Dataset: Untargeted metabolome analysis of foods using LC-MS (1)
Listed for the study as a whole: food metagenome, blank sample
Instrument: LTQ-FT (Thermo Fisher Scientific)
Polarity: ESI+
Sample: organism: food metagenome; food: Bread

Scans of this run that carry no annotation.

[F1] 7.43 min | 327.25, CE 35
strong (>30%): 126.9466 250.9846
medium (5-30%): 171.0844 175.0115 215.1425 216.0732 233.0962 285.8688 291.2115 309.1880

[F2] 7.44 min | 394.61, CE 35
strong (>30%): 347.9582 349.0792 353.3085 354.1744 373.7450
medium (5-30%): 277.2467 285.1400 349.6834 365.0237 386.1099

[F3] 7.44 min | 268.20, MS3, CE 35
strong (>30%): 212.1211
medium (5-30%): 252.1671

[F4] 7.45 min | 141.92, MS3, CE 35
strong (>30%): 97.8817
medium (5-30%): 113.9099

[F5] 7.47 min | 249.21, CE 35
strong (>30%): 114.8436 116.8806 173.1142
medium (5-30%): 100.9079 135.0338 159.0608 174.9054 203.0105 220.2619 231.1602

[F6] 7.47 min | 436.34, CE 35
strong (>30%): 391.0417
weak (<5%): 260.8004 350.8808 376.9099 394.9651 399.7418 405.4024 418.4010

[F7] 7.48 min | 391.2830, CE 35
strong (>30%): 148.9643 149.9687 167.1352 279.0980 279.8949
medium (5-30%): 168.0471 261.0809 346.0683 351.1312 361.0938

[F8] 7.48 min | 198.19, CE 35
strong (>30%): 80.9383 82.9836 93.0173 97.0247 106.9907 114.1020 120.8378 128.1358 156.9706 180.0785

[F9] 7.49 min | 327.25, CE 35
strong (>30%): 127.0379 251.0148 269.1877
medium (5-30%): 175.0122 201.8826 215.0205 229.1190 288.8254 300.2161 308.7222

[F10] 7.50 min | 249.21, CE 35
strong (>30%): 114.8618 172.9732 231.0098
medium (5-30%): 100.9805 117.0505 175.0535 191.0800 192.9033 204.9071

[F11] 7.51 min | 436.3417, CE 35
strong (>30%): 391.1124
medium (5-30%): 436.3421
weak (<5%): 211.0230 279.0021 420.2037 422.3781

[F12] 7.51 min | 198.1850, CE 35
strong (>30%): 82.8739 94.9184 96.9826 106.8660 113.9404 120.9876 128.1543 142.1306 157.0811 180.1388

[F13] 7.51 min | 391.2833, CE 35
strong (>30%): 149.0222 232.8005 280.2226
medium (5-30%): 373.5974

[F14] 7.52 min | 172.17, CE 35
strong (>30%): 126.0045 130.8772 151.8582
medium (5-30%): 110.6449 136.3710 154.2344 155.2447

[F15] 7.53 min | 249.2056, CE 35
strong (>30%): 172.9349
medium (5-30%): 174.8957 220.9493 231.0164
weak (<5%): 100.8843 134.8905 158.9958 191.1922 202.8189 207.9803

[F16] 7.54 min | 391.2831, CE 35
strong (>30%): 148.9025 279.3070 280.0717
medium (5-30%): 149.9047 166.9031 168.1063 261.8355 346.0534 351.0276 357.2394

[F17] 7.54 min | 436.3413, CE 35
strong (>30%): 391.0311
medium (5-30%): 360.2914 394.8817
weak (<5%): 278.7178 290.9244 389.4068 418.8739 420.2320

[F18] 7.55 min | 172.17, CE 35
strong (>30%): 130.8494
medium (5-30%): 112.9135 125.9509 128.0205 154.0624 155.0752
weak (<5%): 107.8721 144.0997

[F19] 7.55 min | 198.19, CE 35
strong (>30%): 82.9516 96.9493 106.8839 157.0254 180.1338
medium (5-30%): 80.9644 94.9725 110.8865 114.1348 121.0447

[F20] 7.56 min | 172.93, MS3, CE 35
strong (>30%): 58.8350 97.8681 114.1645 114.8532 116.9202

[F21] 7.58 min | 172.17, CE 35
strong (>30%): 130.8849
medium (5-30%): 126.0527 143.9538 154.0555 154.8232
weak (<5%): 112.9491 127.9096 148.8557

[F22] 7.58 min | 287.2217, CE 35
strong (>30%): 161.0051 188.9885 225.0708 245.9237 246.8430 269.2807
medium (5-30%): 175.0129 241.0149 251.0973 270.1972

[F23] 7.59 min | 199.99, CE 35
strong (>30%): 158.8468 182.1039
medium (5-30%): 125.9462
weak (<5%): 69.9906 115.9436 152.1203 154.0839 156.0050 164.0790 172.1240

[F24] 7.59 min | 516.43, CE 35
strong (>30%): 215.0770 355.2609 409.2491
medium (5-30%): 271.1721

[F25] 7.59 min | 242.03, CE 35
strong (>30%): 200.9035
medium (5-30%): 109.0448 212.1287 214.0562 219.1110
weak (<5%): 198.0923

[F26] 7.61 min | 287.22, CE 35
strong (>30%): 174.8582 176.8795 215.1996 245.9370 251.2328 258.9414 269.1848

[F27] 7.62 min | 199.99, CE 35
strong (>30%): 158.9196 182.0712
weak (<5%): 68.9073 83.9837 112.9433 128.0295 140.1396 152.0872 172.0129 182.9920

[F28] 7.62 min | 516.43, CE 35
strong (>30%): 327.3046 355.1561 411.3862
medium (5-30%): 298.7289 428.6558 462.2745 467.2385 470.7117 474.9448 500.0488

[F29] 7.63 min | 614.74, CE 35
strong (>30%): 308.4658 444.0872 497.1530

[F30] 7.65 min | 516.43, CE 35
strong (>30%): 243.2252 494.4863
medium (5-30%): 270.9312

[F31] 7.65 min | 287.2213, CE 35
strong (>30%): 224.9090 246.1009 269.0616 270.3264
medium (5-30%): 169.0790 199.2294 212.9226 222.9638 243.0082 244.0680

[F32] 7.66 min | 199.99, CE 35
strong (>30%): 158.9864
medium (5-30%): 152.1499 176.7840 182.0860
weak (<5%): 94.8899 97.1137 97.9989 111.8958 126.0023 165.1548

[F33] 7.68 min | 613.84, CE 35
strong (>30%): 541.9321 567.7849 576.0673 582.9343 596.3496 605.4490
medium (5-30%): 278.0125 577.8116

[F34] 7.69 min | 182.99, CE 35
strong (>30%): 141.8892
weak (<5%): 123.1240 165.0493

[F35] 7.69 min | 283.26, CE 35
strong (>30%): 241.8297 247.2110 265.2042
medium (5-30%): 94.9604 108.9514 157.2061 241.0106
weak (<5%): 83.0060 171.9790 191.0707

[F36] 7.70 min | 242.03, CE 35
strong (>30%): 201.0506
medium (5-30%): 193.9233 223.2682 224.2796 225.1514

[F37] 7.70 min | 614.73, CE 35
strong (>30%): 528.4536 542.9160 597.6106
medium (5-30%): 369.0481 427.4946 509.4604

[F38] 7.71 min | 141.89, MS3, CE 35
strong (>30%): 97.8882
weak (<5%): 113.9655

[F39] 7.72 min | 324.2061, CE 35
strong (>30%): 269.1444
medium (5-30%): 268.1194
weak (<5%): 212.0779 213.2226 305.8723 306.8287

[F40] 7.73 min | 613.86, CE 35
strong (>30%): 490.2738 595.4387 599.5419
medium (5-30%): 555.2272 565.5518 572.8526

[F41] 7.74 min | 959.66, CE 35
strong (>30%): 558.4390
medium (5-30%): 351.8740 795.5832

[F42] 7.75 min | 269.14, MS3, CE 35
strong (>30%): 213.0555
medium (5-30%): 212.0906 253.1543
weak (<5%): 120.7512 167.2144 183.9526 198.5632

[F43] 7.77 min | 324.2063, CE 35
strong (>30%): 269.1587
medium (5-30%): 268.0903
weak (<5%): 212.0464 212.8390 276.9684 284.0115

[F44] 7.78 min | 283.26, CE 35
strong (>30%): 247.3127 265.1568
medium (5-30%): 79.0234 149.1767 152.9789 177.0275 213.0615 227.2822 241.0827 241.8222

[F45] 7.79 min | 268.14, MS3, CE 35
strong (>30%): 212.0035
medium (5-30%): 252.1906
weak (<5%): 120.7330

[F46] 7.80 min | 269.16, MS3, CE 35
strong (>30%): 212.2060 213.1512
medium (5-30%): 253.1428
weak (<5%): 185.2361 225.2887

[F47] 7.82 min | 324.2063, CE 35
strong (>30%): 268.1991 269.1827
weak (<5%): 288.8642 307.0988

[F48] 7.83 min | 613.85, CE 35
strong (>30%): 358.9950 572.3918 596.6282 599.3719 600.0887
medium (5-30%): 301.2383 434.1169 577.7202

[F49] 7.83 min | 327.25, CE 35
strong (>30%): 126.9417 233.1275 250.9412
medium (5-30%): 174.9597 215.0858 229.1791 280.7587 285.8465 309.0251 317.9048

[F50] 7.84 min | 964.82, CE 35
strong (>30%): 683.4786 684.4401 685.5915 714.6461
medium (5-30%): 817.4035

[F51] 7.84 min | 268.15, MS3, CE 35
strong (>30%): 212.0725
medium (5-30%): 252.1815

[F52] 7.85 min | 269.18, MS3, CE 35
strong (>30%): 212.0650 213.1145
medium (5-30%): 253.2728
weak (<5%): 167.3181 197.2994

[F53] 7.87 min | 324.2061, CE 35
strong (>30%): 268.1541
weak (<5%): 212.0851

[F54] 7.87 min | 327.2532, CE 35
strong (>30%): 174.7983 215.0059 250.9918 309.1028
medium (5-30%): 183.0664 233.0360 251.9845 289.1711 291.2491 309.9065

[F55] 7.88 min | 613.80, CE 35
strong (>30%): 416.1804 554.6786 556.9695 577.9584 578.6254 593.3895 595.9972
medium (5-30%): 435.1251 533.4505 574.4629

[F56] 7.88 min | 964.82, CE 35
strong (>30%): 522.4719 684.2432
medium (5-30%): 468.8060 591.3867 801.6989 908.6341 936.4672 947.5381

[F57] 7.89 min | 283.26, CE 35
strong (>30%): 247.1746 265.2088
medium (5-30%): 94.8788 110.8893 135.1245 136.9940 148.9459 225.2411 241.9358 266.0838

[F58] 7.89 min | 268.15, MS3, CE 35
strong (>30%): 212.0575
medium (5-30%): 252.1213

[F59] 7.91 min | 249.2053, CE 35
strong (>30%): 173.0026
medium (5-30%): 100.9831 114.8433 174.9532 221.0855 230.9989
weak (<5%): 127.0861 132.8529 193.2145 202.8263

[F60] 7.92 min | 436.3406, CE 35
strong (>30%): 390.9907
weak (<5%): 149.0556 278.9705 394.7619 397.7393 418.0297 424.2408 427.3518
